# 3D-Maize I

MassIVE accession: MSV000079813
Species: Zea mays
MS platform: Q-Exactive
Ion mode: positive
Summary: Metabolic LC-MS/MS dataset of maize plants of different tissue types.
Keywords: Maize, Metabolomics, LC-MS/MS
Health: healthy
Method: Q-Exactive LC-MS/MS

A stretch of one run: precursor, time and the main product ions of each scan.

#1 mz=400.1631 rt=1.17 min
(85.0296, 0.13)|(127.0403, 0.05)|(145.0302, 0.12)|(163.0388, 1.00)|(164.0445, 0.13)|(176.0725, 0.04)|(177.0573, 0.17)|(194.0833, 0.06)|(225.0161, 0.04)|(260.0938, 0.05)

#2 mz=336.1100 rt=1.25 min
(79.0489, 0.05)|(119.0411, 0.06)|(163.0409, 0.29)|(336.1056, 1.00)

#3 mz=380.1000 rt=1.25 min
(89.0405, 0.04)|(108.0196, 0.05)|(127.0415, 0.05)|(163.0391, 0.49)|(185.0440, 0.05)|(218.0445, 0.18)|(380.0956, 1.00)

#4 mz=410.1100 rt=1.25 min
(125.9250, 0.06)|(163.0403, 0.16)|(212.1801, 0.08)|(237.0099, 0.09)|(248.0568, 0.34)|(345.8890, 0.08)|(371.7794, 0.07)|(388.0422, 0.07)|(410.1051, 1.00)

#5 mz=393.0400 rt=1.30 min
(149.0235, 0.22)|(150.0289, 0.14)|(163.0388, 0.39)|(164.0439, 0.04)|(185.0210, 0.18)|(230.9896, 0.05)|(231.0111, 1.00)|(232.0184, 0.09)|(393.0434, 0.08)

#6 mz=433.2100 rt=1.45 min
(83.0506, 0.09)|(111.0446, 0.15)|(155.0703, 1.00)|(156.0739, 0.13)|(173.0810, 0.17)|(217.1074, 0.19)|(219.1051, 0.08)|(237.1159, 0.11)|(389.1808, 0.11)|(433.2075, 0.45)

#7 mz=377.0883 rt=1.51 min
(147.0456, 0.17)|(163.0412, 0.22)|(169.0276, 0.06)|(178.0527, 0.17)|(179.0552, 0.19)|(185.0229, 0.09)|(197.0443, 0.09)|(215.0527, 0.36)|(231.0147, 0.32)|(377.0843, 1.00)

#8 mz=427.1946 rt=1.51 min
(85.0296, 0.04)|(141.0966, 0.02)|(147.0439, 0.25)|(427.1941, 1.00)

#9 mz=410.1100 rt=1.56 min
(147.0459, 0.15)|(177.0568, 0.03)|(185.0436, 0.08)|(203.0555, 0.11)|(248.0531, 0.32)|(266.9869, 0.03)|(357.2470, 0.03)|(364.0744, 0.03)|(367.1039, 0.11)|(410.1061, 1.00)

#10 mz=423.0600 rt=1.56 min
(147.0441, 1.00)|(148.0481, 0.06)|(161.0141, 0.09)|(221.0154, 0.06)|(239.0225, 0.49)|(251.9736, 0.15)|(257.0335, 0.33)|(315.0205, 0.12)|(333.0282, 0.34)|(413.0811, 0.07)

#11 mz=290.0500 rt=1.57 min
(139.0403, 0.12)|(143.0035, 0.25)|(161.0144, 0.32)|(185.0139, 0.11)|(212.0005, 0.38)|(249.0282, 0.94)|(260.0456, 0.35)|(267.0121, 0.11)|(267.0389, 1.00)|(285.0490, 0.47)

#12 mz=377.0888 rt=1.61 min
(102.0927, 0.09)|(147.0441, 0.36)|(163.0391, 0.23)|(169.0275, 0.10)|(178.0500, 0.20)|(179.0562, 0.16)|(185.0222, 0.08)|(215.0530, 0.19)|(231.0114, 0.20)|(377.0844, 1.00)

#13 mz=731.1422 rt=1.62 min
(147.0462, 0.25)|(163.0387, 0.30)|(177.0578, 0.04)|(178.0522, 0.14)|(185.0239, 0.16)|(215.0568, 0.05)|(231.0115, 1.00)|(361.0883, 0.30)|(393.0427, 0.41)|(394.0794, 0.22)

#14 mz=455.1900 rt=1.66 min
(163.0412, 0.56)|(164.0441, 0.13)|(172.0985, 0.16)|(177.0554, 0.12)|(218.9995, 0.12)|(237.0112, 0.92)|(255.0221, 1.00)|(273.0285, 0.72)|(274.0353, 0.14)|(339.0426, 0.14)

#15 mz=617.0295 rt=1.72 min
(150.9915, 0.39)|(163.0389, 1.00)|(177.0093, 0.26)|(221.0008, 0.24)|(237.0067, 0.56)|(255.0171, 0.32)|(264.9859, 0.35)|(283.0020, 0.24)|(436.9934, 0.15)|(454.9977, 0.78)

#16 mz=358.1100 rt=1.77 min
(85.0298, 0.03)|(150.0550, 0.20)|(163.0389, 0.09)|(178.0499, 1.00)|(179.0534, 0.12)|(196.0607, 0.07)|(196.0979, 0.03)|(197.0836, 0.03)

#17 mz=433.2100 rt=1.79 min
(83.0505, 0.11)|(111.0443, 0.15)|(155.0702, 1.00)|(163.0391, 0.13)|(173.0807, 0.20)|(209.1534, 0.16)|(217.1068, 0.15)|(219.1015, 0.16)|(237.1121, 0.28)|(433.2061, 0.38)

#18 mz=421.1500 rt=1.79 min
(163.0411, 0.04)|(166.0500, 0.05)|(181.0393, 0.04)|(196.0605, 0.24)|(209.0319, 0.07)|(224.0348, 0.06)|(224.0552, 1.00)|(225.0589, 0.13)|(242.0656, 0.22)|(378.1234, 0.04)

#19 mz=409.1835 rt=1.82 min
(145.0284, 0.45)|(147.0458, 0.14)|(163.0412, 0.21)|(177.0546, 0.97)|(185.0422, 0.39)|(203.0557, 1.00)|(229.1240, 0.37)|(231.1031, 0.18)|(247.0618, 0.16)|(248.0529, 0.80)

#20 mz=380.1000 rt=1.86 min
(117.0338, 0.02)|(145.0284, 0.12)|(147.0443, 0.04)|(163.0389, 0.17)|(177.0547, 0.18)|(178.0582, 0.02)|(185.0420, 0.06)|(200.0348, 0.02)|(218.0423, 0.16)|(380.0950, 1.00)

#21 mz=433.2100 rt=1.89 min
(83.0506, 0.13)|(111.0443, 0.15)|(155.0703, 1.00)|(173.0811, 0.23)|(193.0859, 0.16)|(209.1538, 0.14)|(217.1072, 0.14)|(219.1016, 0.18)|(237.1120, 0.44)|(433.2058, 0.36)

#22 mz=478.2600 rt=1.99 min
(85.0298, 0.06)|(93.0348, 0.11)|(106.0426, 0.08)|(121.0652, 0.13)|(149.0599, 0.32)|(153.0914, 0.12)|(177.0547, 0.42)|(181.0884, 0.24)|(209.0807, 1.00)|(411.2074, 0.07)

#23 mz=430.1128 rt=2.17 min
(86.0615, 0.25)|(207.0655, 0.31)|(224.0551, 0.28)|(225.0760, 0.12)|(299.0548, 0.33)|(314.0655, 1.00)|(315.0705, 0.19)|(327.0557, 0.11)|(329.0657, 0.25)|(368.0762, 0.31)

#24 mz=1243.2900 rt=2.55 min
(331.1001, 0.20)|(633.0415, 0.04)|(633.1426, 1.00)|(634.1456, 0.35)

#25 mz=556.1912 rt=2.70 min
(279.0763, 0.06)|(293.0919, 0.05)|(295.1075, 0.11)|(321.0869, 0.05)|(339.0974, 0.08)|(353.1138, 0.07)|(367.0923, 0.15)|(368.0988, 0.09)|(399.1187, 1.00)|(400.1219, 0.29)

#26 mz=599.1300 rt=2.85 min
(333.0368, 0.35)|(349.0316, 0.13)|(351.0468, 0.16)|(398.0850, 0.15)|(415.0920, 0.13)|(416.0951, 0.21)|(435.0768, 0.23)|(453.0783, 0.62)|(454.0819, 0.18)|(599.1369, 1.00)

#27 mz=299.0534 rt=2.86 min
(81.0712, 0.06)|(84.0818, 0.03)|(123.1187, 0.09)|(143.0963, 0.07)|(145.0510, 0.03)|(165.0204, 0.09)|(183.0315, 0.08)|(202.1103, 0.09)|(216.1260, 0.02)|(299.0550, 1.00)

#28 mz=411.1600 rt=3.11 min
(202.1087, 0.03)|(299.0553, 0.11)|(313.0771, 0.02)|(323.0594, 0.04)|(329.0695, 0.02)|(339.0545, 0.03)|(367.0862, 0.03)|(393.1564, 0.02)|(395.0775, 0.13)|(411.1620, 1.00)

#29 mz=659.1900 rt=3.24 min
(315.0494, 0.06)|(316.0562, 0.03)|(329.0650, 0.09)|(331.0810, 1.00)|(332.0841, 0.22)|(497.1439, 0.17)|(498.1478, 0.05)

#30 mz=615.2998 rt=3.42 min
(437.0911, 0.06)|(451.2343, 0.05)|(453.0872, 0.07)|(457.2086, 0.04)|(551.2980, 0.05)|(569.2927, 0.77)|(570.2967, 0.33)|(571.3075, 0.03)|(615.2984, 1.00)

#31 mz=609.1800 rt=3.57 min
(85.0289, 0.33)|(299.0551, 0.67)|(303.0497, 0.51)|(315.0491, 0.44)|(329.0654, 0.19)|(339.0919, 0.30)|(367.0806, 0.39)|(395.0758, 1.00)|(413.0861, 0.62)|(431.0964, 0.37)

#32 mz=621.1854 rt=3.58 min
(85.0298, 0.21)|(283.0598, 0.61)|(287.0552, 1.00)|(299.0549, 0.33)|(351.0868, 0.29)|(379.0805, 0.47)|(393.0988, 0.20)|(397.0912, 0.64)|(413.0859, 0.22)|(443.0981, 0.29)

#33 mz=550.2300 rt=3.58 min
(81.0713, 0.13)|(131.0509, 0.11)|(148.0537, 0.10)|(149.0599, 0.23)|(162.0335, 0.11)|(177.0571, 0.16)|(191.0704, 0.28)|(209.0831, 0.10)|(237.0755, 1.00)|(238.0793, 0.16)

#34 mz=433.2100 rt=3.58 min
(83.0506, 0.07)|(111.0443, 0.15)|(155.0702, 1.00)|(156.0737, 0.12)|(173.0807, 0.21)|(217.1069, 0.16)|(331.0812, 0.07)|(349.1340, 0.06)|(389.1798, 0.10)|(433.2068, 0.36)

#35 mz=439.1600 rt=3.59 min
(158.9967, 0.21)|(173.0119, 0.23)|(177.0093, 0.19)|(191.0255, 0.17)|(219.0172, 0.18)|(237.0291, 0.19)|(355.1428, 0.57)|(373.1529, 0.44)|(397.1520, 0.32)|(439.1556, 1.00)

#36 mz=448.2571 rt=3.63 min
(81.0713, 0.18)|(85.0298, 0.16)|(149.0617, 0.22)|(155.0703, 0.64)|(217.1109, 0.15)|(287.0551, 1.00)|(288.0628, 0.15)|(299.0563, 0.27)|(413.0945, 0.16)|(433.2072, 0.71)

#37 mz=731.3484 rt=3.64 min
(85.0301, 0.02)|(284.8303, 0.02)|(471.2249, 0.04)|(569.2924, 0.16)|(731.3452, 1.00)

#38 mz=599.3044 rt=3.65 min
(85.0300, 0.03)|(299.0579, 0.02)|(395.0815, 0.01)|(437.2587, 0.03)|(453.0869, 0.01)|(501.2324, 0.07)|(502.2415, 0.01)|(515.2100, 0.11)|(516.2224, 0.03)|(599.3037, 1.00)

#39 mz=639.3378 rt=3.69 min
(81.0350, 0.76)|(95.0508, 0.26)|(147.1191, 0.29)|(175.1147, 0.24)|(193.1256, 0.85)|(211.1365, 1.00)|(267.1598, 0.32)|(285.1703, 0.25)|(495.2943, 0.24)|(639.3364, 0.28)

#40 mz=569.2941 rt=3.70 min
(75.0167, 0.01)|(81.0709, 0.02)|(84.0822, 0.01)|(85.0295, 0.02)|(132.9187, 0.01)|(233.2481, 0.01)|(329.0691, 0.02)|(334.7126, 0.01)|(407.2482, 0.02)|(569.2932, 1.00)

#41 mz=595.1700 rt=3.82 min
(85.0298, 0.33)|(287.0549, 0.51)|(299.0550, 0.96)|(329.0661, 0.28)|(367.0818, 0.35)|(395.0764, 0.76)|(396.0792, 0.24)|(413.0864, 1.00)|(414.0913, 0.26)|(431.0970, 0.76)

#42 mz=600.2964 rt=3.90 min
(168.0865, 0.15)|(270.1029, 0.16)|(275.2053, 0.10)|(282.1522, 0.40)|(350.2134, 0.11)|(368.2263, 0.10)|(384.1714, 0.30)|(385.1754, 0.15)|(453.2416, 1.00)|(454.2447, 0.31)

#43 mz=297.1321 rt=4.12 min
(81.0712, 0.10)|(119.0872, 0.04)|(123.1188, 0.09)|(133.0649, 0.59)|(134.0697, 0.08)|(159.0804, 0.15)|(202.1091, 0.04)|(232.9315, 0.04)|(250.9436, 0.08)|(297.1313, 1.00)

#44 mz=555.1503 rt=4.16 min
(145.0285, 0.05)|(169.0519, 0.03)|(177.0546, 0.23)|(270.0521, 0.04)|(315.0499, 0.14)|(316.0553, 0.07)|(331.0810, 1.00)|(332.0846, 0.23)|(555.1489, 0.09)

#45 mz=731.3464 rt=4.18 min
(107.0017, 0.05)|(271.9198, 0.05)|(426.0347, 0.05)|(483.2295, 0.27)|(484.2294, 0.06)|(491.8054, 0.05)|(620.1854, 0.05)|(645.2714, 1.00)|(646.2748, 0.40)|(731.3522, 0.13)

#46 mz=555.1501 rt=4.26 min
(145.0286, 0.07)|(169.0518, 0.04)|(177.0545, 0.34)|(315.0555, 0.12)|(316.0619, 0.07)|(331.0454, 0.05)|(331.0809, 1.00)|(332.0847, 0.24)

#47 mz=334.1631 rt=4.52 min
(123.1182, 0.04)|(262.1411, 0.18)|(290.1432, 0.06)|(290.1724, 1.00)|(291.1763, 0.26)

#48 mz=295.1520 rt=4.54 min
(81.0710, 0.08)|(87.0453, 0.10)|(90.9779, 0.10)|(107.0870, 0.18)|(133.0650, 1.00)|(135.0820, 0.08)|(172.0986, 0.10)|(232.9312, 0.29)|(250.9421, 0.26)|(263.1304, 0.19)

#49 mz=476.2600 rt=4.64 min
(81.0341, 0.05)|(107.0871, 0.03)|(129.0548, 0.04)|(133.0648, 1.00)|(134.0699, 0.12)|(151.0754, 0.04)|(279.1224, 0.09)|(297.1329, 0.36)|(298.1362, 0.07)

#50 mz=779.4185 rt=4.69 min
(85.0294, 0.03)|(97.0296, 0.03)|(184.0735, 0.28)|(333.2079, 0.06)|(439.1971, 0.03)|(469.2055, 0.19)|(470.2123, 0.05)|(551.2812, 0.15)|(552.2942, 0.03)|(779.4183, 1.00)

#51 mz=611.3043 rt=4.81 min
(95.0866, 0.03)|(107.0869, 0.02)|(186.8375, 0.02)|(225.1876, 0.02)|(303.0519, 0.06)|(335.2638, 0.03)|(421.2623, 0.02)|(527.2182, 0.04)|(565.3089, 0.11)|(611.3041, 1.00)

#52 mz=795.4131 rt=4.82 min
(184.0758, 0.08)|(301.0921, 0.06)|(373.1142, 0.08)|(385.1880, 0.08)|(469.2109, 0.21)|(541.2310, 0.07)|(551.2928, 0.06)|(667.3424, 0.22)|(709.3528, 0.08)|(795.4112, 1.00)

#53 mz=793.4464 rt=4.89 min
(135.0805, 0.09)|(279.1230, 0.04)|(379.2457, 0.14)|(437.1933, 1.00)|(438.1966, 0.29)

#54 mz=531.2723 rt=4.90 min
(117.1391, 0.03)|(119.0857, 1.00)|(120.0891, 0.11)|(133.0648, 0.14)

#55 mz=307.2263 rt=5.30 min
(81.0705, 0.97)|(93.0704, 0.53)|(95.0859, 0.55)|(105.0702, 0.51)|(107.0858, 0.47)|(109.0651, 0.57)|(119.0857, 0.62)|(121.1013, 0.53)|(133.1012, 0.61)|(275.2003, 1.00)

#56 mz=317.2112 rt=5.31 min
(113.0600, 0.46)|(135.1186, 0.11)|(173.1330, 0.08)|(181.0860, 0.08)|(203.1428, 0.09)|(231.1379, 0.60)|(232.1412, 0.12)|(261.1846, 0.10)|(301.2162, 0.09)|(317.2098, 1.00)

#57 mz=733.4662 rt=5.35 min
(137.0601, 0.09)|(184.0734, 0.25)|(204.1152, 0.18)|(301.1768, 0.07)|(341.2097, 0.06)|(423.2508, 0.07)|(491.3120, 0.08)|(521.3239, 0.10)|(537.3179, 0.07)|(733.4663, 1.00)

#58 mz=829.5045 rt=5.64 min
(81.0704, 0.05)|(86.0978, 0.06)|(184.0732, 0.41)|(185.0772, 0.07)|(333.2035, 0.14)|(519.2923, 0.18)|(520.2960, 0.07)|(551.2823, 0.14)|(552.2874, 0.04)|(829.5060, 1.00)

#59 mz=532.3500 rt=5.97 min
(143.0181, 0.19)|(261.2271, 0.15)|(291.0782, 0.35)|(347.1405, 0.54)|(403.2037, 1.00)|(404.2076, 0.31)|(459.2656, 0.53)|(460.2693, 0.28)|(515.3287, 0.42)|(516.3437, 0.18)

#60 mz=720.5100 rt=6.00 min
(184.0754, 0.07)|(327.0818, 0.09)|(383.0990, 0.06)|(383.1481, 0.35)|(439.2040, 0.57)|(495.2667, 1.00)|(504.4150, 0.22)|(551.3317, 0.46)|(607.3890, 0.41)|(663.4594, 0.36)

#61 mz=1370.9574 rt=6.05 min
(383.1404, 0.15)|(439.2029, 0.41)|(495.2657, 1.00)|(496.2691, 0.29)|(551.3281, 0.60)|(552.3314, 0.22)|(607.3908, 0.62)|(608.3940, 0.24)|(663.4532, 0.95)|(664.4566, 0.41)

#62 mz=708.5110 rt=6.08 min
(383.1402, 0.29)|(439.2029, 0.56)|(495.2655, 1.00)|(496.2688, 0.41)|(551.3281, 0.57)|(552.3314, 0.27)|(607.3907, 0.60)|(608.3940, 0.33)|(663.4528, 0.50)|(664.4565, 0.30)

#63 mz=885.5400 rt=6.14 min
(459.2258, 0.11)|(473.2344, 0.20)|(487.2541, 0.11)|(515.2426, 0.11)|(547.2492, 0.15)|(575.2644, 0.31)|(607.2556, 0.16)|(825.5335, 0.20)|(826.5380, 0.15)|(885.5522, 1.00)

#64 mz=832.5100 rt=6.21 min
(81.0713, 0.13)|(95.0870, 0.14)|(151.0755, 0.27)|(172.0988, 0.11)|(191.1097, 0.15)|(335.2645, 0.11)|(462.1643, 0.23)|(490.1596, 0.20)|(522.1870, 1.00)|(523.1895, 0.34)

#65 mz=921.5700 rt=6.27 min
(497.2544, 1.00)|(498.2603, 0.32)|(556.2748, 0.08)|(570.2969, 0.19)|(581.2405, 0.55)|(582.2429, 0.50)|(583.2623, 0.25)|(599.2618, 0.16)|(643.2751, 0.35)|(644.2915, 0.09)

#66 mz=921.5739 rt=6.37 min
(497.2534, 1.00)|(570.2829, 0.28)|(581.2383, 0.77)|(582.2424, 0.57)|(583.2504, 0.29)|(599.2511, 0.25)|(625.2766, 0.23)|(642.2820, 0.31)|(643.2755, 0.37)|(921.5783, 0.29)

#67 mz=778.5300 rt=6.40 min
(86.0970, 0.21)|(125.0000, 0.05)|(146.9837, 0.23)|(184.0733, 1.00)|(262.2528, 0.12)|(595.4706, 0.11)|(596.4720, 0.05)|(719.4638, 0.08)|(720.4632, 0.04)|(778.5337, 0.09)

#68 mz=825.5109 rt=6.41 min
(81.0713, 0.12)|(95.0870, 0.12)|(121.1027, 0.10)|(127.0408, 0.12)|(172.0993, 0.11)|(184.0734, 0.23)|(262.2531, 0.55)|(547.2882, 0.43)|(548.3018, 0.15)|(825.5098, 1.00)

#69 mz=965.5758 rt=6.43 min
(251.1219, 0.15)|(267.1128, 0.84)|(279.1126, 0.45)|(283.1434, 0.22)|(295.1073, 0.56)|(299.1028, 0.15)|(327.0976, 0.41)|(687.2636, 0.62)|(688.2637, 0.31)|(965.5870, 1.00)

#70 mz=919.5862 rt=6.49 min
(497.2628, 0.13)|(571.2691, 0.18)|(581.2784, 0.61)|(582.2776, 0.27)|(595.2642, 0.08)|(609.2715, 0.29)|(640.3024, 0.18)|(641.2980, 1.00)|(642.2967, 0.39)|(919.5963, 0.57)

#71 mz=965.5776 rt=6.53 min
(85.0298, 0.09)|(267.1126, 0.31)|(279.1123, 0.16)|(295.1071, 0.28)|(327.0970, 0.16)|(687.2578, 0.16)|(687.3722, 0.10)|(709.3409, 0.16)|(710.3561, 0.10)|(965.5842, 1.00)

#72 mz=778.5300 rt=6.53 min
(81.0713, 0.04)|(86.0970, 0.22)|(125.0000, 0.05)|(146.9818, 0.27)|(184.0733, 1.00)|(262.2523, 0.04)|(595.4700, 0.12)|(596.4752, 0.05)|(719.4628, 0.07)|(778.5366, 0.08)

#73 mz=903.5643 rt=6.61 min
(450.2028, 0.10)|(522.2339, 0.08)|(549.2119, 0.20)|(550.2211, 0.17)|(581.2390, 1.00)|(582.2442, 0.65)|(583.2490, 0.21)|(625.2648, 0.21)|(860.5606, 0.09)|(861.5496, 0.12)

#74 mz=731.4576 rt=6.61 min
(81.0706, 0.25)|(93.0714, 0.14)|(95.0870, 0.24)|(109.1025, 0.13)|(134.9818, 1.00)|(603.5461, 0.13)|(619.4691, 0.68)|(620.4730, 0.34)|(621.4990, 0.16)|(731.4550, 0.35)

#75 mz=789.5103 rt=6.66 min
(95.0870, 0.02)|(184.0733, 0.05)|(198.9739, 0.04)|(511.2878, 0.14)|(512.2896, 0.04)|(533.2725, 0.20)|(534.2759, 0.07)|(613.4775, 0.04)|(614.4908, 0.02)|(789.5115, 1.00)

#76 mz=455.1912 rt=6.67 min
(81.0710, 0.01)|(95.0867, 0.01)|(109.1020, 0.01)|(111.1180, 0.01)|(123.1181, 0.01)|(187.0364, 0.24)|(188.0401, 0.14)|(189.0440, 0.03)|(393.3792, 0.01)|(455.1885, 1.00)

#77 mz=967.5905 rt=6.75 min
(85.0295, 0.04)|(97.0300, 0.12)|(127.0404, 0.06)|(433.1380, 0.05)|(521.3154, 0.05)|(549.3168, 0.03)|(687.3734, 0.12)|(711.3573, 0.22)|(712.3701, 0.09)|(967.5964, 1.00)

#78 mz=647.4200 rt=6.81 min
(367.1115, 0.21)|(423.1718, 0.32)|(424.1826, 0.12)|(479.2339, 0.46)|(480.2482, 0.15)|(535.2969, 0.54)|(536.3043, 0.25)|(591.3616, 0.47)|(592.3755, 0.16)|(647.4221, 1.00)

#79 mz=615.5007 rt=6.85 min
(81.0709, 0.03)|(83.0868, 0.02)|(95.0869, 0.05)|(97.1022, 0.02)|(109.1023, 0.02)|(121.1027, 0.02)|(242.8550, 0.02)|(337.2771, 0.03)|(399.7782, 0.02)|(615.4953, 1.00)

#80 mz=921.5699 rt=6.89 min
(497.2533, 1.00)|(498.2559, 0.39)|(550.2255, 0.22)|(569.2289, 0.26)|(581.2385, 0.87)|(582.2457, 0.70)|(583.2601, 0.30)|(599.2647, 0.35)|(642.2806, 0.23)|(643.2741, 0.56)

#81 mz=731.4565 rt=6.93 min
(81.0713, 0.23)|(93.0714, 0.15)|(95.0870, 0.21)|(109.1029, 0.17)|(134.9818, 1.00)|(603.5428, 0.17)|(619.4683, 0.78)|(620.4738, 0.51)|(621.4934, 0.19)|(731.4581, 0.42)

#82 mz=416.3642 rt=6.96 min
(150.0675, 0.25)|(151.0754, 1.00)|(152.0798, 0.12)|(164.0828, 0.04)|(177.0905, 0.04)|(191.1066, 0.26)|(192.1104, 0.05)|(416.3646, 0.87)

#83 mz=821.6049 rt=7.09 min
(286.2133, 0.03)|(311.2031, 0.03)|(449.3441, 0.06)|(655.5560, 0.09)|(656.5573, 0.03)|(753.4551, 0.05)|(803.5930, 0.31)|(804.5952, 0.23)|(805.6092, 0.06)|(821.6055, 1.00)

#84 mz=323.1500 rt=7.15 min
(81.0709, 0.02)|(83.0870, 0.01)|(87.0456, 0.01)|(90.9780, 0.01)|(121.1025, 0.01)|(251.1294, 0.14)|(323.1462, 1.00)

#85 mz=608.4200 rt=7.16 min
(608.4199, 1.00)

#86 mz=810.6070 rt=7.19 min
(81.0712, 0.02)|(95.0868, 0.02)|(184.0758, 0.03)|(262.2530, 0.05)|(313.2738, 0.06)|(500.3289, 0.02)|(551.5145, 0.02)|(614.5989, 0.01)|(632.6055, 0.01)|(810.6057, 1.00)

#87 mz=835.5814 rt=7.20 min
(81.0712, 0.33)|(95.0869, 0.25)|(109.1026, 0.27)|(313.2731, 1.00)|(314.2815, 0.12)|(337.2729, 0.58)|(363.1988, 0.28)|(431.2637, 0.35)|(575.5141, 0.35)|(817.5906, 0.24)

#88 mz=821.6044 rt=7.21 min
(320.6845, 0.05)|(433.2770, 0.06)|(476.4962, 0.05)|(501.3409, 0.06)|(520.5081, 0.06)|(753.4568, 0.22)|(754.4617, 0.09)|(803.6169, 0.25)|(804.6155, 0.09)|(821.6061, 1.00)

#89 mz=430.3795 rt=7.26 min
(90.9772, 0.04)|(136.0885, 0.03)|(163.1115, 0.04)|(164.0832, 0.37)|(165.0910, 1.00)|(166.0943, 0.15)|(177.0907, 0.03)|(205.1224, 0.12)|(226.9518, 0.03)|(430.3799, 0.71)

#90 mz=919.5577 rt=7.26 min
(267.1490, 0.74)|(268.1581, 0.16)|(285.1644, 0.16)|(597.2446, 0.11)|(598.2408, 0.22)|(599.2580, 0.16)|(623.2502, 0.16)|(624.2667, 0.11)|(641.2607, 1.00)|(642.2643, 0.44)

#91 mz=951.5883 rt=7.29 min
(325.1577, 0.22)|(595.2648, 0.24)|(605.2491, 0.23)|(613.2709, 0.31)|(623.2673, 0.10)|(641.2598, 1.00)|(642.2767, 0.31)|(885.4952, 0.37)|(919.5787, 0.33)|(920.5811, 0.26)

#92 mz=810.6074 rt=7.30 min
(81.0710, 0.01)|(95.0869, 0.02)|(109.1023, 0.01)|(184.0734, 0.08)|(239.2392, 0.02)|(262.2562, 0.03)|(313.2791, 0.07)|(500.3282, 0.03)|(551.5134, 0.03)|(810.6056, 1.00)

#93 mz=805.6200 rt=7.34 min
(81.0709, 0.03)|(86.0976, 0.10)|(95.0863, 0.04)|(146.9818, 0.28)|(184.0756, 0.12)|(549.3104, 0.04)|(623.5111, 0.08)|(656.5511, 0.03)|(747.5012, 0.03)|(805.6154, 1.00)

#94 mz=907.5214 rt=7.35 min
(495.1654, 0.26)|(496.1699, 0.27)|(541.2074, 0.21)|(553.2208, 0.29)|(569.2024, 1.00)|(570.2051, 0.54)|(597.1968, 0.20)|(628.2157, 0.47)|(629.2211, 0.71)|(630.2215, 0.35)

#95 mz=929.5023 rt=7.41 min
(574.1827, 0.62)|(575.1881, 1.00)|(576.1912, 0.43)|(577.1873, 0.14)|(591.1840, 0.25)|(592.1888, 0.16)|(619.1779, 0.15)|(651.2061, 0.50)|(652.2065, 0.29)|(793.6014, 0.11)

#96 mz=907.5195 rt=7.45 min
(495.1656, 0.29)|(496.1691, 0.30)|(541.2064, 0.18)|(553.2205, 0.29)|(569.2027, 0.94)|(570.2054, 0.49)|(597.1979, 0.23)|(628.2161, 0.73)|(629.2208, 1.00)|(630.2205, 0.55)

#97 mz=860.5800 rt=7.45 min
(375.2582, 0.03)|(635.4601, 0.06)|(792.5954, 1.00)|(793.5988, 0.60)|(794.6019, 0.13)

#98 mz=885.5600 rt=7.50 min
(519.2488, 0.13)|(533.2547, 0.32)|(547.2334, 0.91)|(548.2350, 0.37)|(593.2755, 0.25)|(594.2916, 0.14)|(606.2453, 0.17)|(607.2546, 1.00)|(608.2578, 0.44)|(609.2748, 0.14)

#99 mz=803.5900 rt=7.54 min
(86.0978, 0.10)|(146.9837, 0.24)|(187.0367, 0.23)|(519.3013, 0.07)|(621.4889, 0.06)|(639.5442, 0.17)|(640.5632, 0.11)|(655.5546, 0.05)|(745.4954, 0.08)|(803.5870, 1.00)

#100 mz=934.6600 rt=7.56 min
(81.0706, 0.18)|(95.0869, 0.16)|(313.2734, 1.00)|(314.2827, 0.13)|(337.2737, 0.32)|(339.2896, 0.41)|(575.5029, 0.21)|(577.5194, 0.33)|(866.6700, 0.71)|(867.6737, 0.52)

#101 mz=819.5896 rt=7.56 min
(363.1997, 0.15)|(463.2826, 0.16)|(583.3870, 0.14)|(719.5062, 0.08)|(751.4451, 0.13)|(753.4581, 0.15)|(774.5991, 0.12)|(801.5828, 0.49)|(802.5828, 0.36)|(819.5911, 1.00)

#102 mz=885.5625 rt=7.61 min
(519.2485, 0.08)|(547.2341, 0.77)|(548.2368, 0.29)|(549.2567, 0.06)|(579.2623, 0.10)|(605.2492, 0.05)|(606.2461, 0.13)|(607.2537, 1.00)|(608.2587, 0.41)|(609.2747, 0.06)

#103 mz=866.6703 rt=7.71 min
(184.0761, 0.03)|(500.3266, 0.02)|(561.9630, 0.01)|(640.5024, 0.01)|(641.5132, 0.07)|(642.5287, 0.03)|(686.6125, 0.01)|(730.4630, 0.01)|(731.4667, 0.01)|(866.6686, 1.00)

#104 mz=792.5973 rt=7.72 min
(81.0708, 0.01)|(86.0970, 0.04)|(93.0710, 0.01)|(95.0872, 0.02)|(146.9837, 0.07)|(184.0735, 0.07)|(195.0055, 0.02)|(198.9773, 0.05)|(482.3187, 0.02)|(792.5955, 1.00)

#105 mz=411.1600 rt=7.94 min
(80.7016, 0.03)|(182.7192, 0.04)|(273.0184, 0.03)|(411.1630, 1.00)

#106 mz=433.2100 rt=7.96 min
(83.0506, 0.06)|(90.9781, 0.06)|(111.0456, 0.13)|(129.0564, 0.06)|(155.0703, 1.00)|(156.0738, 0.10)|(173.0808, 0.22)|(217.1070, 0.12)|(389.1805, 0.11)|(433.2062, 0.32)

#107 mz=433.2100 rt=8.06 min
(83.0505, 0.06)|(90.9782, 0.07)|(111.0457, 0.15)|(155.0702, 1.00)|(156.0737, 0.10)|(173.0833, 0.21)|(217.1077, 0.13)|(389.1814, 0.09)|(433.2061, 0.35)

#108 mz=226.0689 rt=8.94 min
(90.9771, 0.32)|(158.0811, 1.00)|(159.0863, 0.04)|(163.9424, 0.09)|(181.9531, 0.08)|(203.9416, 0.08)|(220.9078, 0.03)|(226.0720, 0.03)
